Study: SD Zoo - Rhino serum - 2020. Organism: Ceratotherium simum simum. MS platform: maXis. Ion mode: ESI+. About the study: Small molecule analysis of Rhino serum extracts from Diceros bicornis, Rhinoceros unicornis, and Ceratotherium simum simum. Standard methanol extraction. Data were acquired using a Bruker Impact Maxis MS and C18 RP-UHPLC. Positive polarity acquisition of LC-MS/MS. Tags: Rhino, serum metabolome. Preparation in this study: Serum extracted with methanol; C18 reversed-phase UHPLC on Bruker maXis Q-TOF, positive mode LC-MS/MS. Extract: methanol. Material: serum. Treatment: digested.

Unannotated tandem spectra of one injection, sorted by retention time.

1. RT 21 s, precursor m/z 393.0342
mz: 110.9737, 138.9690, 156.9811, 174.9917, 175.9936, 193.0025, 211.0121, 256.9950, 275.0072, 293.0177
intensity: 4.8, 9.5, 81.8, 100.0, 4.9, 61.0, 10.5, 5.7, 27.0, 10.2

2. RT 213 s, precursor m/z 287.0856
mz: 124.0527, 136.0227, 163.0325, 164.0377, 165.0478, 166.0494, 194.9004, 215.0229, 287.0847
intensity: 16.4, 13.5, 100.0, 26.3, 87.6, 4.9, 5.2, 7.2, 29.4

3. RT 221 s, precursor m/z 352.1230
mz: 128.0494, 145.0760, 146.0752, 163.0312, 164.0371, 165.0487, 171.0566, 178.0433, 189.0879, 275.0754
intensity: 3.1, 100.0, 14.3, 4.3, 2.4, 19.8, 10.0, 3.6, 2.2, 2.3

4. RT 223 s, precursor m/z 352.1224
mz: 118.0678, 128.0481, 145.0758, 146.0590, 163.0313, 165.0477, 171.0553, 178.0425, 189.0906, 275.0726
intensity: 5.1, 6.6, 100.0, 35.2, 5.1, 40.9, 9.7, 4.1, 5.2, 4.0

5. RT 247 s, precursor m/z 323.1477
mz: 84.9598, 106.0655, 134.0598, 146.0590, 162.0548, 163.0336, 164.0403, 165.0473, 298.1021, 308.0773
intensity: 6.5, 38.6, 28.8, 17.6, 24.8, 12.8, 14.1, 100.0, 6.1, 7.7

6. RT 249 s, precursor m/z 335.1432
mz: 131.0583, 163.0303, 164.0398, 165.0480, 166.0509, 167.0426, 177.0917, 317.1305, 318.1364, 335.1436
intensity: 3.1, 3.3, 73.2, 100.0, 14.3, 5.3, 4.1, 15.1, 4.4, 38.9

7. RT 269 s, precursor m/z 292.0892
mz: 123.0403, 130.0651, 131.0684, 161.0289, 163.0331, 164.0352, 205.0794, 259.1102, 260.1135, 292.0896
intensity: 6.5, 17.9, 12.4, 6.4, 100.0, 13.0, 6.2, 8.5, 10.6, 85.2

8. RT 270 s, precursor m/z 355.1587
mz: 163.0318, 163.1227, 164.0350, 164.1076, 164.1320, 174.0921, 191.1175, 192.1248, 233.1050, 292.0872
intensity: 76.4, 19.0, 12.4, 12.9, 38.4, 34.7, 100.0, 83.4, 17.0, 26.6

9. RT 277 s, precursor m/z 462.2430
mz: 84.0792, 110.0945, 123.1168, 133.0504, 149.0216, 166.1603, 191.0668, 298.2007, 299.2031, 389.2551
intensity: 32.3, 14.7, 44.6, 9.7, 5.2, 32.1, 16.7, 100.0, 16.9, 11.4

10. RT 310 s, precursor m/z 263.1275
mz: 107.0734, 247.0970, 248.1056, 249.1088, 261.1183, 263.1290
intensity: 10.8, 11.2, 45.6, 4.3, 5.2, 100.0

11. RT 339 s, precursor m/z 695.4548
mz: 398.2473, 437.1939, 695.4562
intensity: 5.7, 4.2, 100.0

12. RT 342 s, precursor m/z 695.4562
mz: 437.1899, 695.4574
intensity: 5.1, 100.0

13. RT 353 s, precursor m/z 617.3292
mz: 291.9374, 393.9709, 413.9801, 415.9720, 455.9872, 475.9922, 477.9916, 540.0064, 558.0173, 617.3280
intensity: 9.2, 23.0, 11.7, 10.7, 20.6, 22.3, 26.3, 94.0, 30.3, 100.0

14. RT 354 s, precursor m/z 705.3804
mz: 181.0813, 437.1933, 438.1978, 705.3833
intensity: 2.5, 21.8, 2.5, 100.0

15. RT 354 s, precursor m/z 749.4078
mz: 121.0645, 153.0515, 437.1912, 438.1962, 749.4075
intensity: 1.5, 1.2, 16.9, 6.9, 100.0

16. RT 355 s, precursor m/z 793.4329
mz: 89.0598, 133.0849, 381.1852, 381.2374, 387.2225, 437.1948, 438.1946, 793.4333
intensity: 0.9, 1.2, 1.1, 1.4, 0.9, 16.6, 3.3, 100.0

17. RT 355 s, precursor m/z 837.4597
mz: 89.0603, 139.0072, 295.1149, 437.1896, 438.1986, 834.5014, 837.4600
intensity: 1.8, 1.6, 1.5, 9.6, 2.2, 1.5, 100.0

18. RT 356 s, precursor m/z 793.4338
mz: 203.1650, 381.1948, 383.1771, 437.1921, 438.1958, 543.0265, 793.4339
intensity: 1.8, 2.9, 2.6, 19.1, 7.1, 1.7, 100.0

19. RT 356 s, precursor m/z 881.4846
mz: 259.0521, 437.1916, 881.4895
intensity: 1.6, 5.5, 100.0

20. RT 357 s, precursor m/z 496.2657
mz: 105.0688, 121.0663, 123.0430, 133.0852, 147.0808, 177.1130, 193.0820, 437.1880, 493.2668, 496.2662
intensity: 19.2, 12.3, 8.8, 11.4, 9.3, 5.8, 8.8, 25.2, 15.1, 100.0

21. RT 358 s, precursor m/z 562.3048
mz: 89.0579, 102.0681, 105.0692, 121.0634, 123.0791, 133.0854, 147.0811, 484.3214, 559.2886, 562.3032
intensity: 5.2, 5.1, 18.9, 13.4, 4.0, 5.9, 6.6, 9.9, 9.3, 100.0

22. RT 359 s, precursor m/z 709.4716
mz: 165.0531, 303.1376, 437.1916, 438.1985, 706.3901, 709.4706
intensity: 1.5, 1.6, 8.6, 2.8, 3.3, 100.0

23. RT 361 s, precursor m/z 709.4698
mz: 80.9469, 237.1107, 293.1367, 351.1824, 437.1899, 438.2019, 451.2065, 498.2839, 706.3843, 709.4715
intensity: 2.2, 2.7, 2.0, 2.1, 6.2, 1.9, 2.3, 1.9, 2.8, 100.0

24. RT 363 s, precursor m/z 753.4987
mz: 437.1894, 451.2128, 750.4210, 751.4797, 753.4969
intensity: 10.5, 4.3, 3.9, 11.0, 100.0

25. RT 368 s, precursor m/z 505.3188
mz: 89.0603, 145.1234, 179.0677, 486.3486, 502.8031, 503.2981, 505.3161
intensity: 5.4, 7.0, 5.5, 5.5, 6.5, 5.6, 100.0

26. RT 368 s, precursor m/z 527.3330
mz: 89.0593, 123.0822, 137.0600, 159.1366, 209.0844, 223.0981, 237.1145, 311.1525, 343.1353, 527.3286
intensity: 7.0, 7.5, 4.0, 6.9, 4.7, 5.4, 4.3, 4.5, 4.2, 100.0

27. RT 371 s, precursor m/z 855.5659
mz: 96.0862, 100.9498, 405.3050, 855.5648
intensity: 4.1, 2.7, 2.8, 100.0

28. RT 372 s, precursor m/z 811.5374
mz: 339.1488, 369.1968, 437.1920, 811.5418
intensity: 1.7, 2.0, 2.7, 100.0

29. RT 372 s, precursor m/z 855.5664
mz: 855.5625
intensity: 100.0

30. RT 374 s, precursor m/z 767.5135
mz: 123.0387, 237.1096, 357.1459, 437.1905, 767.5119
intensity: 1.5, 2.2, 1.7, 1.7, 100.0

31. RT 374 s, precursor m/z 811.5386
mz: 237.1085, 311.1501, 437.1901, 811.5380
intensity: 2.5, 2.2, 3.1, 100.0

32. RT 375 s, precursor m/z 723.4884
mz: 237.1109, 723.4863
intensity: 2.0, 100.0

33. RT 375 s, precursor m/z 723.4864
mz: 99.9863, 103.0735, 295.1500, 351.1837, 721.4763, 723.4899
intensity: 2.2, 2.0, 1.7, 1.8, 1.5, 100.0

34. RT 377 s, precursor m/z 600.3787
mz: 83.0854, 89.0576, 123.0796, 133.0862, 195.1079, 237.1103, 256.0620, 361.1362, 597.3674, 600.3784
intensity: 3.7, 4.7, 2.8, 5.9, 3.3, 3.3, 4.2, 3.6, 4.0, 100.0

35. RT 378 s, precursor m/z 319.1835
mz: 132.0658, 163.0328, 164.0403, 165.0475, 319.1822
intensity: 7.4, 6.6, 74.8, 100.0, 40.3

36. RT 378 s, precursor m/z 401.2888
mz: 109.0650, 123.0407, 165.0489, 166.0552, 181.0882, 250.9744, 264.2686, 265.0839, 265.2746, 401.2886
intensity: 3.2, 3.2, 5.6, 3.1, 4.0, 2.8, 21.5, 2.9, 6.3, 100.0

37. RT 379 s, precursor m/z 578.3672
mz: 89.0626, 97.0652, 101.0963, 133.0878, 233.1118, 251.1295, 336.2544, 575.3541, 575.8517, 578.3657
intensity: 2.9, 2.2, 2.4, 5.7, 2.4, 2.2, 2.5, 2.7, 2.4, 100.0

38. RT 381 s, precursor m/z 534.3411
mz: 121.1030, 132.0449, 133.0810, 211.0963, 531.3269, 534.3420
intensity: 3.0, 2.4, 2.7, 4.4, 3.7, 100.0

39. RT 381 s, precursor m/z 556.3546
mz: 89.0590, 123.0401, 133.0869, 181.0841, 198.0775, 235.1325, 556.3513
intensity: 5.8, 4.7, 5.5, 6.0, 2.9, 3.6, 100.0

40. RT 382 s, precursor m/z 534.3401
mz: 89.0598, 101.0928, 123.0405, 225.0707, 357.1462, 405.1720, 531.3318, 531.8342, 534.3382
intensity: 4.7, 2.7, 3.0, 2.4, 6.2, 2.7, 3.5, 2.8, 100.0

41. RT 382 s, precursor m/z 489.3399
mz: 89.0596, 123.0404, 147.1035, 209.0760, 279.0875, 319.1419, 357.1542, 405.1570, 487.3134, 489.3406
intensity: 3.3, 3.9, 2.9, 2.9, 2.3, 2.8, 3.0, 2.8, 4.5, 100.0

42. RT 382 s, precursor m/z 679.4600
mz: 271.1123, 357.1530, 407.1649, 563.3693, 677.4043, 679.4606
intensity: 2.1, 6.1, 2.1, 2.1, 2.9, 100.0

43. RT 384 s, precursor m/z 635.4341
mz: 165.0979, 195.1027, 357.1473, 635.4329
intensity: 2.6, 2.7, 4.6, 100.0

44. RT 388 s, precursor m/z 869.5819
mz: 869.5815
intensity: 100.0

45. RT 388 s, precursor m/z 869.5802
mz: 869.4789, 869.5826
intensity: 4.8, 100.0

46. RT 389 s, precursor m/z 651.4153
mz: 89.0595, 123.0406, 133.0856, 318.9696, 338.0999, 357.1437, 651.4091
intensity: 2.6, 2.8, 4.7, 2.7, 3.1, 3.9, 100.0

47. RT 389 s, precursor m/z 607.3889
mz: 89.0585, 123.0417, 123.0765, 129.0928, 137.0550, 329.2011, 345.1910, 604.8828, 605.3669, 607.3839
intensity: 5.4, 2.1, 2.2, 1.9, 2.9, 2.3, 2.4, 2.0, 3.7, 100.0

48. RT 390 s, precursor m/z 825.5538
mz: 253.1111, 825.5558
intensity: 1.8, 100.0

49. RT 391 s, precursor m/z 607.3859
mz: 89.0585, 133.0831, 147.0998, 197.0779, 237.1113, 269.1367, 604.3752, 605.3129, 605.3828, 607.3839
intensity: 4.9, 4.9, 4.7, 2.5, 5.5, 2.7, 2.4, 3.3, 2.4, 100.0

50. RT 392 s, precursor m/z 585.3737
mz: 89.0592, 109.0659, 151.0789, 159.1384, 209.0794, 237.1106, 357.1469, 411.2236, 583.3040, 585.3708
intensity: 3.8, 1.7, 1.7, 2.9, 1.8, 1.7, 5.4, 1.7, 1.7, 100.0

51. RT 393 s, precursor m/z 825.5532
mz: 351.1801, 362.2661, 825.5580
intensity: 2.9, 2.6, 100.0

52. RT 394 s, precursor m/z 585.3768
mz: 89.0595, 123.0411, 145.1190, 165.0515, 237.1102, 357.1488, 496.2270, 582.3642, 582.8769, 585.3698
intensity: 8.4, 2.5, 2.7, 1.8, 2.6, 2.7, 1.8, 2.3, 2.4, 100.0

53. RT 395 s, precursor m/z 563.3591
mz: 89.0586, 123.0420, 133.0843, 145.1229, 147.1023, 189.1602, 291.1218, 560.3495, 560.8533, 563.3582
intensity: 3.5, 3.1, 2.2, 3.0, 1.9, 2.1, 2.2, 4.7, 3.1, 100.0

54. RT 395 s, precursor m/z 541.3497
mz: 89.0609, 103.0789, 133.0869, 161.0971, 163.0759, 237.1106, 295.1195, 311.1510, 538.8361, 541.3447
intensity: 5.7, 2.5, 4.2, 2.2, 2.9, 2.5, 3.6, 2.2, 3.2, 100.0

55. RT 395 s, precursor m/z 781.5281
mz: 186.1239, 781.5327
intensity: 2.0, 100.0

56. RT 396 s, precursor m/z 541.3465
mz: 89.0582, 123.0458, 159.1397, 177.0889, 181.0820, 237.1109, 357.1480, 371.1718, 538.8391, 541.3466
intensity: 10.0, 2.7, 3.8, 3.0, 2.3, 3.3, 3.8, 2.9, 3.5, 100.0

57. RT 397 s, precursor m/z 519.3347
mz: 87.0421, 89.0606, 103.0741, 133.0865, 251.0777, 516.3224, 517.3454, 519.3338
intensity: 2.3, 3.9, 2.8, 2.7, 2.2, 3.0, 2.5, 100.0

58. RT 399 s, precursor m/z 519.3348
mz: 89.0573, 97.0596, 123.0418, 133.0877, 159.1381, 165.0476, 516.3193, 517.2916, 519.3325
intensity: 4.8, 3.2, 3.6, 4.5, 2.9, 2.9, 3.4, 2.8, 100.0

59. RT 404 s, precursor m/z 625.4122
mz: 393.9709, 415.9754, 455.9903, 475.9954, 477.9901, 540.0045, 541.0108, 558.0216, 622.0285, 623.0328
intensity: 2.7, 2.5, 2.5, 2.5, 5.5, 13.4, 2.7, 4.7, 100.0, 24.0

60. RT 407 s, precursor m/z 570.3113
mz: 89.0577, 105.0693, 106.0703, 123.0414, 133.0853, 147.0804, 181.0838, 567.2960, 567.8013, 570.3085
intensity: 5.7, 22.0, 2.9, 2.6, 8.1, 2.8, 2.9, 6.0, 4.0, 100.0

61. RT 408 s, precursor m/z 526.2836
mz: 89.0586, 105.0689, 121.0656, 133.0853, 155.0732, 237.1063, 523.2844, 523.7706, 524.6615, 526.2832
intensity: 4.9, 43.7, 4.5, 6.0, 4.5, 4.9, 7.0, 6.6, 4.0, 100.0

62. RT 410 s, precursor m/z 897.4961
mz: 897.4976
intensity: 100.0

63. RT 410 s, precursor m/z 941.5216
mz: 105.0691, 133.0890, 165.1000, 371.1602, 941.5235
intensity: 1.6, 1.2, 1.6, 1.2, 100.0

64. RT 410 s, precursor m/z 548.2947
mz: 89.0587, 105.0687, 177.1153, 180.1066, 195.0998, 371.1657, 372.1686, 545.2868, 546.2912, 548.2949
intensity: 16.9, 31.4, 11.2, 7.6, 8.4, 32.5, 11.8, 19.6, 12.7, 100.0

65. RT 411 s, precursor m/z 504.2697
mz: 105.0680, 133.0854, 199.0908, 251.0872, 254.9460, 293.1251, 435.1445, 442.1918, 501.2590, 504.2682
intensity: 43.0, 18.8, 18.5, 11.9, 13.6, 19.4, 12.7, 15.5, 38.6, 100.0

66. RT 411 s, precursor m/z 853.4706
mz: 849.5393, 853.4697
intensity: 1.0, 100.0

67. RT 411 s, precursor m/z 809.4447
mz: 159.1340, 283.1208, 371.1651, 467.2054, 809.4437
intensity: 1.3, 1.1, 1.9, 1.6, 100.0

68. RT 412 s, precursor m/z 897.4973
mz: 337.1594, 467.1934, 897.4987
intensity: 2.4, 2.7, 100.0

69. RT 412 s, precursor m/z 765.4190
mz: 133.0850, 137.0589, 232.0932, 232.8418, 371.1703, 765.4177
intensity: 2.2, 2.0, 1.8, 1.6, 2.3, 100.0

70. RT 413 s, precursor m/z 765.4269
mz: 123.0434, 267.1209, 278.1515, 371.1683, 397.2010, 409.2111, 765.4247
intensity: 2.9, 1.9, 2.0, 1.9, 2.2, 2.4, 100.0

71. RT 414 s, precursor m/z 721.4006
mz: 89.0598, 123.0428, 147.1016, 169.0861, 199.0934, 371.1705, 719.3289, 721.4011
intensity: 6.6, 6.1, 5.0, 4.8, 5.5, 11.0, 4.8, 100.0

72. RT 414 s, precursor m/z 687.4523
mz: 123.0428, 145.1220, 213.0488, 255.1204, 281.1387, 325.1654, 371.1650, 687.4446
intensity: 3.0, 2.3, 2.0, 2.6, 2.3, 2.4, 6.5, 100.0

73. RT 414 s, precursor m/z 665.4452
mz: 89.0621, 123.0410, 133.0886, 147.1042, 159.1378, 175.1333, 177.1166, 371.1644, 663.4357, 665.4388
intensity: 2.6, 1.9, 4.2, 2.3, 2.0, 2.0, 2.4, 5.3, 4.2, 100.0

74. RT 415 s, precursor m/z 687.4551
mz: 89.0606, 133.0889, 177.1196, 195.1028, 203.1667, 314.9716, 343.1768, 371.1694, 687.4550
intensity: 3.8, 4.3, 4.9, 2.7, 3.6, 2.7, 3.9, 5.4, 100.0

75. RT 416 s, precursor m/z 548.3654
mz: 89.0611, 105.0729, 133.0850, 157.0224, 159.1411, 364.2889, 371.1682, 545.2988, 545.3539, 548.3657
intensity: 5.5, 3.1, 4.6, 3.2, 3.8, 3.8, 9.0, 7.6, 7.3, 100.0

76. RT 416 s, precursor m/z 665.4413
mz: 89.0591, 133.0872, 181.0874, 191.1302, 223.0940, 233.1154, 371.1767, 663.3530, 663.4506, 665.4406
intensity: 2.2, 1.8, 1.9, 2.6, 2.1, 1.8, 3.6, 7.9, 3.0, 100.0

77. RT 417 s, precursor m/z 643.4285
mz: 89.0621, 129.0932, 133.0872, 147.1036, 159.1403, 371.1718, 561.4099, 562.4124, 640.4120, 643.4271
intensity: 2.4, 2.2, 4.7, 2.6, 2.6, 2.6, 7.0, 2.6, 2.3, 100.0

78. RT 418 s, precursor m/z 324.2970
mz: 79.0564, 82.0663, 91.0578, 109.1005, 252.2735, 264.2747, 265.2769, 267.1262, 282.2835
intensity: 2.7, 7.7, 3.5, 2.3, 10.3, 100.0, 20.5, 2.2, 3.7

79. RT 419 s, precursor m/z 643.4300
mz: 89.0594, 103.0755, 117.0953, 223.1010, 561.4037, 562.4162, 640.4196, 641.3904, 641.4261, 643.4279
intensity: 2.7, 2.5, 1.8, 2.5, 6.2, 3.0, 3.8, 3.3, 5.1, 100.0

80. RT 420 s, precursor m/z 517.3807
mz: 97.0676, 211.0977, 237.1108, 341.2502, 514.6655, 514.9984, 517.3815
intensity: 2.2, 2.0, 2.5, 2.4, 4.8, 2.7, 100.0

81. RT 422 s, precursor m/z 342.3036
mz: 82.0655, 252.2712, 264.2714, 265.2749, 282.2805
intensity: 2.9, 11.8, 100.0, 19.4, 3.7

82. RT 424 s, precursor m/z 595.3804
mz: 89.0580, 103.0760, 253.1415, 364.2824, 509.2723, 592.3758, 592.7013, 593.0374, 593.3638, 595.3812
intensity: 2.1, 1.2, 1.5, 1.8, 1.1, 1.3, 3.9, 2.3, 2.4, 100.0

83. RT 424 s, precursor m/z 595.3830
mz: 89.0596, 123.0416, 133.0880, 149.0937, 177.0873, 509.2816, 592.7002, 593.0314, 593.3544, 595.3812
intensity: 1.4, 2.2, 1.6, 1.3, 1.3, 1.4, 4.3, 2.4, 1.4, 100.0

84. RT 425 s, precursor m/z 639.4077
mz: 89.0607, 133.0853, 177.0879, 235.1323, 357.2311, 358.2349, 636.3486, 637.3942, 639.4070
intensity: 3.5, 2.7, 2.7, 2.5, 3.6, 3.7, 2.9, 4.2, 100.0

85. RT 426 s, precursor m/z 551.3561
mz: 123.0410, 217.0854, 237.1098, 323.1410, 548.3565, 548.6782, 549.0189, 549.3407, 551.3568
intensity: 2.8, 1.5, 2.2, 1.7, 1.8, 1.7, 1.4, 4.4, 100.0

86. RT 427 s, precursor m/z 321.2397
mz: 95.0831, 109.0658, 179.0676, 252.2661, 264.2682, 265.1019, 265.2704, 321.2353
intensity: 9.4, 8.2, 5.8, 11.0, 100.0, 6.9, 5.4, 7.2

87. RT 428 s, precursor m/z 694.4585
mz: 89.0575, 137.0600, 209.0767, 251.1243, 311.1441, 385.1817, 392.3095, 694.4506
intensity: 4.6, 4.1, 4.1, 3.8, 4.4, 7.8, 3.4, 100.0

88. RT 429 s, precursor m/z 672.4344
mz: 89.0596, 133.0854, 145.1234, 197.0797, 205.1470, 209.0835, 327.1066, 337.1343, 385.1772, 672.4349
intensity: 6.0, 5.3, 3.3, 4.0, 2.7, 3.3, 2.9, 2.8, 4.0, 100.0

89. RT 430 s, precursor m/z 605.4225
mz: 89.0575, 133.0864, 145.1206, 345.2339, 373.2348, 385.1812, 505.2846, 605.4224
intensity: 3.5, 3.6, 2.3, 2.3, 2.8, 5.7, 2.6, 100.0

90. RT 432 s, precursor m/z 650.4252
mz: 89.0609, 133.0869, 195.1005, 209.0797, 238.1153, 283.1131, 647.4154, 650.4200
intensity: 3.1, 2.8, 2.7, 3.7, 3.5, 2.8, 2.8, 100.0

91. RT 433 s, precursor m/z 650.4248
mz: 89.0585, 133.0863, 145.1232, 181.0859, 279.1216, 347.2819, 385.1827, 650.4248
intensity: 3.6, 4.7, 2.7, 2.6, 3.4, 2.9, 4.5, 100.0

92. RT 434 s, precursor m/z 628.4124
mz: 89.0595, 123.0438, 133.0847, 137.0593, 197.0820, 293.1749, 385.1794, 625.0442, 626.7255, 628.4086
intensity: 4.7, 4.8, 8.7, 3.3, 4.8, 4.7, 6.2, 4.8, 5.8, 100.0

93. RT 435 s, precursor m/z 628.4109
mz: 124.0836, 133.0859, 193.0872, 223.0930, 251.0903, 251.1246, 343.2219, 385.1888, 626.7219, 628.4094
intensity: 3.3, 7.7, 2.8, 4.3, 2.9, 4.7, 3.3, 5.7, 9.9, 100.0

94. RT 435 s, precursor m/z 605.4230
mz: 89.0590, 147.0971, 165.0863, 307.1543, 309.1999, 315.1953, 321.2376, 343.2195, 603.8873, 605.4243
intensity: 2.4, 1.4, 1.4, 1.8, 2.0, 1.6, 3.7, 2.3, 1.7, 100.0

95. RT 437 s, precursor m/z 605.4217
mz: 147.1006, 181.0815, 309.2087, 311.1389, 321.2412, 605.4232
intensity: 3.6, 4.7, 6.1, 4.4, 9.7, 100.0

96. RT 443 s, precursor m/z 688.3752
mz: 105.0688, 123.0417, 137.0570, 181.0883, 335.2016, 345.2374, 373.2188, 685.3946, 685.4378, 688.3804
intensity: 5.9, 5.8, 8.0, 6.1, 6.0, 9.1, 5.9, 6.2, 7.5, 100.0

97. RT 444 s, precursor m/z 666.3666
mz: 89.0608, 103.0762, 105.0697, 185.0867, 237.1073, 345.2348, 419.2233, 663.4735, 664.4755, 666.3657
intensity: 5.9, 5.5, 9.4, 4.7, 6.0, 4.8, 4.8, 20.9, 11.6, 100.0

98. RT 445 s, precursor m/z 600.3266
mz: 89.0596, 105.0706, 133.0852, 209.0774, 237.1049, 331.1682, 341.1572, 375.1959, 598.3912, 600.3270
intensity: 8.0, 11.5, 7.4, 4.5, 4.4, 5.1, 4.8, 6.1, 4.4, 100.0

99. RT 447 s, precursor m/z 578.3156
mz: 105.0703, 106.0728, 123.0412, 133.0836, 322.1292, 343.2293, 507.2833, 575.4111, 576.4142, 578.3140
intensity: 17.8, 6.0, 5.2, 6.5, 5.1, 5.0, 5.3, 69.8, 34.6, 100.0

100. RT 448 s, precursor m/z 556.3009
mz: 431.1821, 457.2002, 485.2672, 495.2552, 499.2499, 513.2640, 514.2675, 541.2571, 542.2639, 556.3033
intensity: 33.6, 38.9, 16.9, 16.3, 11.1, 100.0, 29.8, 43.5, 12.8, 35.1

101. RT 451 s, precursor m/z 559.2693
mz: 109.0998, 431.1878, 457.2009, 458.2015, 485.2706, 499.2496, 513.2630, 514.2654, 541.2612, 542.2641
intensity: 9.0, 15.7, 30.6, 10.9, 10.7, 11.9, 100.0, 35.2, 51.5, 16.7

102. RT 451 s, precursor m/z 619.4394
mz: 393.9680, 413.9769, 415.9717, 455.9887, 475.9948, 477.9893, 540.0060, 558.0153, 581.2490, 619.4378
intensity: 18.2, 9.4, 13.2, 12.1, 23.3, 31.9, 100.0, 27.5, 17.5, 84.5

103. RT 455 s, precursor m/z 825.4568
mz: 123.0426, 343.2220, 351.1742, 823.5761, 825.4543
intensity: 4.1, 4.1, 3.9, 8.0, 100.0

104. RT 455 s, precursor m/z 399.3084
mz: 95.0851, 99.0421, 123.0393, 165.0466, 175.0213, 197.0860, 209.0795, 343.2208, 344.2196, 399.3071
intensity: 4.7, 5.3, 7.5, 5.1, 4.4, 5.5, 6.2, 6.3, 4.3, 100.0

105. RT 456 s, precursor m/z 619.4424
mz: 393.9697, 413.9759, 415.9755, 455.9882, 475.9926, 477.9902, 540.0060, 541.0100, 558.0157, 619.4367
intensity: 13.6, 10.3, 10.6, 14.6, 17.7, 33.9, 100.0, 7.9, 30.7, 30.0

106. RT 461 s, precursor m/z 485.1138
mz: 123.0392, 123.0815, 137.0576, 179.0656, 237.1110, 239.0907, 295.1579, 482.8108, 483.3004, 485.1153
intensity: 41.5, 23.3, 18.2, 18.0, 35.9, 19.5, 17.1, 16.9, 16.6, 100.0

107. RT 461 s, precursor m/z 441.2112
mz: 109.1001, 121.0610, 121.1003, 123.0408, 195.0985, 237.1105, 263.1591, 279.1583, 374.2947, 439.2336
intensity: 65.3, 38.6, 32.3, 100.0, 42.1, 63.4, 30.7, 45.3, 42.5, 43.7

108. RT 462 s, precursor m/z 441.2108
mz: 97.0644, 121.0615, 123.0412, 137.0568, 179.1064, 235.1315, 251.1242, 255.1250, 381.1721, 439.2304
intensity: 54.8, 58.7, 75.5, 67.7, 51.6, 100.0, 91.0, 51.0, 61.3, 54.2

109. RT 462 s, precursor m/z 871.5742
mz: 123.0418, 132.9880, 253.1060, 267.1185, 869.4808, 871.5732
intensity: 5.6, 3.4, 3.5, 3.9, 4.1, 100.0

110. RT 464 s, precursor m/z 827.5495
mz: 80.9483, 193.0880, 197.0801, 253.1334, 267.1179, 824.5818, 825.4068, 827.5502
intensity: 4.9, 3.7, 3.8, 3.6, 3.6, 4.7, 3.9, 100.0

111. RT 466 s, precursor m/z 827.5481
mz: 123.0418, 321.2377, 825.4497, 825.5444, 827.5471
intensity: 6.8, 3.0, 3.5, 5.5, 100.0

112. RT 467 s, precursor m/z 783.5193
mz: 195.1010, 197.0819, 209.0829, 427.2277, 781.5129, 783.5242
intensity: 6.3, 3.6, 6.6, 5.1, 5.8, 100.0

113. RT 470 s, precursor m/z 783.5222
mz: 123.0412, 133.0852, 137.0569, 163.0697, 358.1236, 409.2226, 780.4059, 781.4331, 781.4993, 783.5242
intensity: 8.5, 4.9, 7.9, 6.6, 5.5, 5.3, 5.0, 8.0, 7.2, 100.0

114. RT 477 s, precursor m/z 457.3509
mz: 80.9499, 123.0407, 137.0570, 197.0779, 237.1114, 251.0914, 267.1278, 454.2888, 457.3490
intensity: 3.6, 10.9, 4.2, 5.6, 4.6, 3.3, 6.0, 3.7, 100.0

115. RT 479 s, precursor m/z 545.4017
mz: 177.0906, 181.0855, 209.0778, 271.1135, 545.4028
intensity: 2.5, 2.4, 4.6, 4.0, 100.0

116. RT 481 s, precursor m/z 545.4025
mz: 121.0646, 123.0414, 181.0843, 267.1170, 295.1549, 371.1620, 543.2734, 543.4052, 545.4035
intensity: 4.1, 9.9, 3.8, 3.4, 3.6, 3.9, 3.5, 3.5, 100.0

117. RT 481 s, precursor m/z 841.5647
mz: 209.0765, 323.1461, 553.2654, 841.5647
intensity: 6.6, 5.5, 8.1, 100.0

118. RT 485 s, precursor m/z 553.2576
mz: 123.0408, 179.1035, 237.1163, 295.1494, 309.1327, 311.1438, 550.3685, 550.6349, 551.3197, 553.2559
intensity: 6.5, 5.9, 8.1, 6.0, 8.4, 7.6, 5.7, 9.2, 7.5, 100.0
